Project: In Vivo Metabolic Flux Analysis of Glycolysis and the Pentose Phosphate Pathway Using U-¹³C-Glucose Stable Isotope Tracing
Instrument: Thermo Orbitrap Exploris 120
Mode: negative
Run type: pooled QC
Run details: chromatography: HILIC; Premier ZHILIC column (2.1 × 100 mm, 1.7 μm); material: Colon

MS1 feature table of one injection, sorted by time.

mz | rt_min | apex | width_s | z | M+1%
107.036 | 1.20 | 5.8e4 | 6 | - | -
90.010 | 1.20 | 5.3e4 | 7 | - | -
122.035 | 1.20 | 4.1e4 | 6 | - | -
80.002 | 1.20 | 2.8e5 | 6 | - | -
99.926 | 1.20 | 2.2e5 | 3 | - | -
121.016 | 1.20 | 2.1e5 | 9 | - | -
98.949 | 1.20 | 1.7e5 | 5 | - | -
118.016 | 1.20 | 1.7e5 | 10 | - | -
136.026 | 1.20 | 9.7e4 | 13 | - | -
114.949 | 1.20 | 8.5e4 | 7 | - | -
83.014 | 1.20 | 8.3e4 | 3 | 1 | 5
128.072 | 1.20 | 7.2e4 | 4 | 1 | 11
84.991 | 1.21 | 2.4e5 | 3 | - | -
120.020 | 1.21 | 6.1e4 | 7 | 1 | 10
92.026 | 1.21 | 5.8e4 | 2 | - | -
122.023 | 1.21 | 3.0e4 | 11 | - | -
104.013 | 1.22 | 1.4e5 | 6 | - | -
144.032 | 1.22 | 1.3e5 | 10 | - | -
85.004 | 1.22 | 3.2e5 | 6 | - | -
135.012 | 1.22 | 3.1e5 | 3 | 1 | 11
84.951 | 1.22 | 2.3e5 | 1 | - | -
79.957 | 1.22 | 1.1e5 | 3 | - | -
119.017 | 1.23 | 1.1e5 | 12 | - | -
135.895 | 1.24 | 1.2e5 | 4 | - | -
88.040 | 1.24 | 7.4e4 | 2 | 1 | 6
94.981 | 1.24 | 6.3e4 | 9 | - | -
137.892 | 1.24 | 4.7e4 | 14 | - | -
112.015 | 1.25 | 9.0e4 | 8 | - | -
132.900 | 1.25 | 6.4e4 | 8 | - | -
98.025 | 1.25 | 6.0e4 | 6 | - | -
114.949 | 1.25 | 8.4e4 | 2 | - | -
120.035 | 1.25 | 3.2e4 | 3 | - | -
132.900 | 1.27 | 5.7e4 | 2 | - | -
119.017 | 1.27 | 9.5e4 | 4 | - | -
101.024 | 1.27 | 6.8e4 | 3 | - | -
98.949 | 1.28 | 1.6e5 | 4 | - | -
87.009 | 1.28 | 6.6e4 | 2 | - | -
133.992 | 1.29 | 2.2e5 | 4 | 1 | 3
112.986 | 1.30 | 2.0e5 | 8 | - | -
75.009 | 1.30 | 1.2e5 | 2 | - | -
